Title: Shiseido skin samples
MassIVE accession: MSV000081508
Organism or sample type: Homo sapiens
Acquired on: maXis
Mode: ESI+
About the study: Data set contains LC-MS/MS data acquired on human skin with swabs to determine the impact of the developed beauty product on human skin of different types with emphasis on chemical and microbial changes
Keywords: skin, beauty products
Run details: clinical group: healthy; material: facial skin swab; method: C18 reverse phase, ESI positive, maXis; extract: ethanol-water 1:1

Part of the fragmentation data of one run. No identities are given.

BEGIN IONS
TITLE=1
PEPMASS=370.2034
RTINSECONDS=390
149.0249 100
268.1019 13
150.0291 12
167.0346 11
368.3211 10
233.1188 8
269.0943 7
121.0262 6
255.8825 6
277.1254 6
357.2380 5
299.1940 5
227.0735 5
286.1069 4
365.0174 4
151.0320 4
221.0656 4
250.0919 4
297.2177 4
331.2119 4
322.3095 3
240.0720 3
353.3111 3
368.2791 3
168.0377 3
END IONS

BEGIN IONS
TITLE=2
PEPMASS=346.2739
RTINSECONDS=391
247.0846 100
308.9188 99
200.9302 92
303.1894 89
225.2277 84
337.7714 79
327.2726 77
193.1532 75
324.7305 72
287.1153 62
281.9316 60
289.1913 60
344.2231 60
344.3652 58
227.0453 56
310.9164 52
236.1543 51
214.0938 50
327.2035 46
234.8780 42
227.1963 30
287.1935 17
END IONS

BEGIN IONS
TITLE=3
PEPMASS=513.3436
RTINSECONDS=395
513.3412 100
177.1131 10
277.0969 9
154.0624 8
425.2217 8
317.1711 7
336.1140 7
255.2324 7
507.4414 7
286.9857 7
499.1460 6
482.2940 6
239.1462 6
345.1284 6
259.1650 6
267.2387 6
455.9492 6
406.2675 5
203.0795 5
282.9623 5
133.0857 5
296.1375 5
470.0808 5
493.8462 5
453.1929 5
457.3148 5
235.0056 5
209.9695 4
283.8900 4
263.0820 4
239.2207 4
335.0456 4
340.8985 4
283.2683 4
328.2205 4
392.8054 4
END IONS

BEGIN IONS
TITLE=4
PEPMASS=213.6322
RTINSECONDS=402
167.0215 100
202.1281 61
193.1149 59
204.1203 54
131.0081 49
149.0128 47
98.9735 39
184.9414 39
170.9816 38
164.9827 26
81.0705 23
79.0483 14
211.1293 10
END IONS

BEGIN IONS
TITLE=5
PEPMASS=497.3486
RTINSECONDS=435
497.3448 100
283.1772 60
317.2018 17
284.1766 16
311.2944 14
283.2589 14
473.2904 12
295.2697 10
288.1945 8
141.0635 8
357.1609 8
177.1188 8
284.2029 7
89.0611 7
239.1225 7
297.2766 7
316.6863 7
207.0162 6
185.0260 6
263.1273 6
363.7769 6
346.6816 5
340.1976 5
380.3055 5
462.5558 5
455.2951 4
133.0835 4
434.9784 4
207.0560 4
482.3282 4
END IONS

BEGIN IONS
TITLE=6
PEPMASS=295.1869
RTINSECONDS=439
295.1848 100
176.0690 84
154.0624 58
145.0513 25
283.2581 21
251.0753 19
119.0029 18
284.2652 18
273.2474 14
263.0869 8
237.0709 6
END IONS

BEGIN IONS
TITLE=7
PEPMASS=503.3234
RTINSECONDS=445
503.3180 100
283.2636 73
500.3086 15
500.3726 13
284.2652 12
295.2603 9
177.1196 8
295.3186 7
89.0605 7
239.2417 6
283.3455 6
409.1674 6
157.0842 6
421.2643 6
353.1624 6
95.0831 5
283.2300 5
325.1986 5
492.9786 5
500.8072 5
417.2570 5
489.3813 5
329.7306 5
291.2706 5
415.2234 5
107.0833 5
265.1886 5
373.7076 5
309.1879 5
375.7124 5
386.2711 5
431.3286 5
308.2274 4
416.2367 4
427.3655 4
471.2797 4
END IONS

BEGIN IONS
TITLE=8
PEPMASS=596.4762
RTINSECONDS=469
311.2943 100
579.4449 48
297.2790 45
133.0894 29
580.4496 29
596.4750 25
312.2932 16
298.2804 9
561.3555 8
331.7273 7
241.0658 7
430.3568 7
375.2424 7
453.7985 6
471.1720 6
227.2151 6
285.2787 6
297.1001 5
311.3542 5
188.0985 5
325.2832 5
298.3091 5
431.3559 5
516.3975 5
543.3482 5
582.5175 4
263.1374 4
381.2115 4
454.4413 4
505.3370 4
474.3851 4
517.4095 4
505.2064 4
463.3844 4
530.3462 4
195.1198 4
END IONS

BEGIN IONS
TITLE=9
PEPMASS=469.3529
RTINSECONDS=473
469.3501 100
175.1452 7
370.6702 6
221.1341 5
119.0864 5
366.1645 5
237.0105 5
337.3055 4
344.2239 4
408.3364 4
467.3552 3
311.2928 3
231.1694 2
424.7747 2
236.8863 2
465.3021 2
467.2207 1
252.3125 1
464.3723 1
END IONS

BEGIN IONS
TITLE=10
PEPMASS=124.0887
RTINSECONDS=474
124.0869 100
124.0377 11
123.0869 8
123.1214 2
END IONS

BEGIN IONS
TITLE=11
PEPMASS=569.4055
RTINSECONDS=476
569.4037 100
551.4520 28
311.2898 18
540.9993 8
552.4835 8
419.2635 6
89.0543 6
117.0933 6
430.8129 5
283.1727 5
225.2555 5
284.9686 5
339.3280 5
552.4572 5
470.3258 4
427.1465 4
250.2575 4
382.8653 4
403.8416 4
540.4986 4
317.1534 3
566.3954 3
548.2755 3
457.3970 3
391.1915 3
480.7476 3
259.1655 2
316.0951 2
283.2580 2
525.8747 2
565.9606 2
552.0450 2
567.4237 2
431.9387 2
END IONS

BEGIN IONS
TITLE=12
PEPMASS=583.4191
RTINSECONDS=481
583.4215 100
133.0929 7
580.8663 6
276.1564 5
312.2669 5
200.1369 5
188.1107 5
283.2703 5
512.8858 5
258.9214 4
565.4664 4
396.4404 4
480.3364 4
389.7858 4
286.8576 4
465.3623 4
242.1050 4
237.1632 4
563.4673 4
430.3742 3
581.4295 3
480.7693 3
546.7305 3
200.1035 3
185.0236 3
239.1496 3
354.2475 3
581.4980 3
446.7153 3
551.8391 2
547.7493 1
350.8062 1
535.1635 1
552.7023 1
END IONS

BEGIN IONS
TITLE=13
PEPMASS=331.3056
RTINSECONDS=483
331.3024 100
79.0196 25
329.2103 25
227.2037 22
255.1405 22
77.0042 20
303.2697 18
313.3002 17
315.1301 17
246.2459 14
311.8666 13
315.0134 3
END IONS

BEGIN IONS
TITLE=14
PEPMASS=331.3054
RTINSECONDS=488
331.3089 100
162.9100 67
149.0624 64
329.2225 53
314.2937 46
149.0990 44
245.1541 39
275.8661 33
298.9141 32
243.2169 31
294.1469 15
END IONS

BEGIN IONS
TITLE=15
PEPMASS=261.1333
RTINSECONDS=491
261.1328 100
225.8923 10
221.1441 8
END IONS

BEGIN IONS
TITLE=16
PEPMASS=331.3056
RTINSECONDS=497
313.2895 100
164.0413 81
149.0641 80
207.1654 74
213.1656 69
131.0910 64
163.9026 41
131.1690 37
329.1949 33
314.2957 31
END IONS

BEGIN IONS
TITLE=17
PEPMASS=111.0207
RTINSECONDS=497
78.9986 100
97.0106 74
END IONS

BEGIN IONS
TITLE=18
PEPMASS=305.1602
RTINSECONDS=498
305.1581 100
303.2347 9
285.2848 8
125.9800 8
167.9683 8
269.2535 7
280.8990 6
245.8776 5
281.8925 4
184.9051 3
END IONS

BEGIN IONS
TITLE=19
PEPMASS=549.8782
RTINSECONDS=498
227.1999 100
199.1718 80
341.0891 36
480.8067 35
279.1912 34
529.0062 33
271.7947 30
313.2143 30
433.9405 30
269.2511 25
537.0001 25
537.4961 24
382.9933 24
537.9862 22
469.0206 21
442.9704 20
532.4385 19
121.0992 19
355.2422 18
463.2345 18
382.7298 16
530.4728 16
441.2757 12
380.9329 11
END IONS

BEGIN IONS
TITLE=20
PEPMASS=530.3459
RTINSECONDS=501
530.3531 100
199.1716 33
527.3928 25
528.3758 19
226.9620 19
287.1431 17
480.9898 17
495.2813 17
124.0448 16
274.9818 15
211.0949 14
184.8913 13
494.6511 12
323.3087 12
302.8240 10
414.2687 9
309.2744 8
384.8145 7
451.3459 7
508.5009 7
END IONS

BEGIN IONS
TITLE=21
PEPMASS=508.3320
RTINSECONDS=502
508.3329 100
190.8987 16
227.1988 16
231.0821 14
506.3850 13
491.3650 11
464.2441 10
490.4625 10
199.1712 9
200.1624 9
311.3624 9
505.3229 9
469.7409 9
489.8092 8
468.7395 5
END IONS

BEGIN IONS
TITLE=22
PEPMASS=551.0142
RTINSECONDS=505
527.9822 100
549.3795 77
115.9686 48
539.9969 40
385.7611 39
537.4989 34
396.7389 33
324.8539 32
446.7560 32
485.7309 29
538.4877 28
539.5109 28
367.3292 27
95.0114 26
340.7793 25
535.3335 24
155.9918 22
429.9081 22
342.8896 22
338.8524 20
267.1328 20
311.7603 19
495.9557 19
536.9944 18
527.1153 12
535.4561 10
483.2691 8
117.9587 5
538.5385 4
END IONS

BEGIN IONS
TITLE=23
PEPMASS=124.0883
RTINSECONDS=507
124.0872 100
123.0910 14
124.1388 4
124.0476 3
END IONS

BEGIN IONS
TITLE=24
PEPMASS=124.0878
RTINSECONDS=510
124.0882 100
83.0590 3
END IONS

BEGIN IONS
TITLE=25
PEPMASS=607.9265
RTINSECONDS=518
227.2006 100
228.2027 23
607.9194 14
605.4395 7
228.2391 6
529.4110 6
242.2235 4
199.1704 4
294.2121 4
117.0912 3
350.2244 3
255.2272 3
337.2325 3
324.2315 3
373.2189 3
208.0181 3
END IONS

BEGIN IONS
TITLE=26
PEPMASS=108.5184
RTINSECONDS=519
108.0531 100
END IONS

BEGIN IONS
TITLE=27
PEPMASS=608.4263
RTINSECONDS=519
227.1975 100
529.4198 57
199.1752 54
255.2329 49
422.7442 39
109.1001 33
606.7098 29
250.2498 28
371.3126 28
388.7063 27
345.7281 26
326.9666 24
284.8145 20
337.0944 20
591.6277 19
309.2836 19
337.0138 17
313.3145 16
587.5321 16
288.2005 14
440.7381 14
443.2612 12
605.5424 10
END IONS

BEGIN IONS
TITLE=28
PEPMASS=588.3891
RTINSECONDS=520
588.3858 100
227.2019 53
585.8993 7
228.2068 5
586.4078 5
378.2004 3
173.0795 3
367.2380 2
254.8263 2
229.2251 2
411.2425 2
421.3332 2
199.1662 2
185.0832 2
501.3272 2
495.3312 2
377.2116 2
END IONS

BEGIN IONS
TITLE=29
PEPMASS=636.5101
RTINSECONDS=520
636.5025 100
199.1695 85
227.2065 62
309.2874 34
339.3261 26
311.2957 24
200.1710 20
105.0945 17
551.2912 16
118.0878 16
285.8122 15
369.1806 15
619.5637 14
115.0751 14
486.3533 13
195.1692 12
592.8204 12
311.1905 12
538.2304 12
262.2581 11
228.2154 11
184.8794 10
588.4178 10
634.5124 10
267.1629 10
311.2583 10
382.7504 9
600.4622 9
634.5519 9
598.4687 9
511.3203 9
498.4947 9
495.3955 8
506.6652 8
371.1599 8
END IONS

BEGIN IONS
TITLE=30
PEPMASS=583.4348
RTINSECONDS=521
227.2006 100
255.2397 20
581.9014 20
284.2709 15
581.4329 15
239.1548 12
573.8621 12
354.2753 11
574.3706 11
281.2537 11
193.1363 9
354.8000 9
580.3496 9
184.8837 9
177.0724 9
494.3382 8
228.2066 8
369.3064 8
572.8744 8
227.1246 7
311.2961 7
551.4973 7
283.2539 6
520.6761 6
541.6962 6
187.0859 5
END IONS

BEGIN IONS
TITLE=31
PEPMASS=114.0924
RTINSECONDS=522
114.0903 100
113.0721 13
END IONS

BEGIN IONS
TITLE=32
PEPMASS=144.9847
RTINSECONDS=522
121.9662 100
103.9488 28
122.1364 24
139.9702 9
END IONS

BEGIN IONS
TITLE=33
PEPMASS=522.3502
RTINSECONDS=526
227.2005 100
522.3455 91
190.9028 66
224.9966 27
184.8883 27
341.8150 26
121.0685 25
95.0845 25
355.2375 25
228.2074 24
240.9050 22
476.8225 22
260.0200 21
496.6990 18
519.3619 17
229.2105 16
235.1244 15
200.1666 14
487.2950 10
228.9680 8
520.6308 6
409.0096 5
300.0551 4
314.2553 3
END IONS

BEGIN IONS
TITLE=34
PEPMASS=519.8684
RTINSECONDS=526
190.9053 100
253.1403 21
290.8381 21
233.1106 20
227.1993 19
95.0841 18
257.1698 17
255.2362 16
468.3943 15
501.4098 15
165.1601 15
483.2711 15
191.9022 14
421.2400 14
148.1017 13
271.2249 13
199.1718 11
183.1655 11
284.8069 10
517.3831 10
519.8670 9
240.9695 8
457.1147 8
351.0771 5
383.3454 5
END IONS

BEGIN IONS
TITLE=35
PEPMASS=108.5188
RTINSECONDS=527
108.0778 100
END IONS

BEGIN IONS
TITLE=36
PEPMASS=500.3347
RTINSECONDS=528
500.3281 100
184.1776 18
485.3098 15
284.8505 14
284.7831 13
366.1416 13
183.1811 12
227.2001 12
153.0987 11
497.3500 11
260.1072 11
332.9561 9
484.2601 9
497.4287 8
362.8181 8
421.3141 7
351.7427 5
119.9369 4
225.9419 4
227.9477 3
END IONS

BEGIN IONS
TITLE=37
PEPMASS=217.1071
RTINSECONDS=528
217.1044 100
176.0845 30
END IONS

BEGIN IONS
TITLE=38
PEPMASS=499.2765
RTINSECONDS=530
499.2746 100
497.3748 16
181.1285 15
285.8195 14
304.9792 14
162.9880 13
277.2934 13
282.8246 12
175.0361 12
497.2986 11
253.2515 10
457.7657 9
456.9475 6
284.8109 6
496.3522 4
END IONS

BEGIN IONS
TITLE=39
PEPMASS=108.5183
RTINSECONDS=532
108.5141 100
108.0568 60
END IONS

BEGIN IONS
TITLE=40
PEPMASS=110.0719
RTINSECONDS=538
110.0728 100
108.5166 29
99.5125 18
END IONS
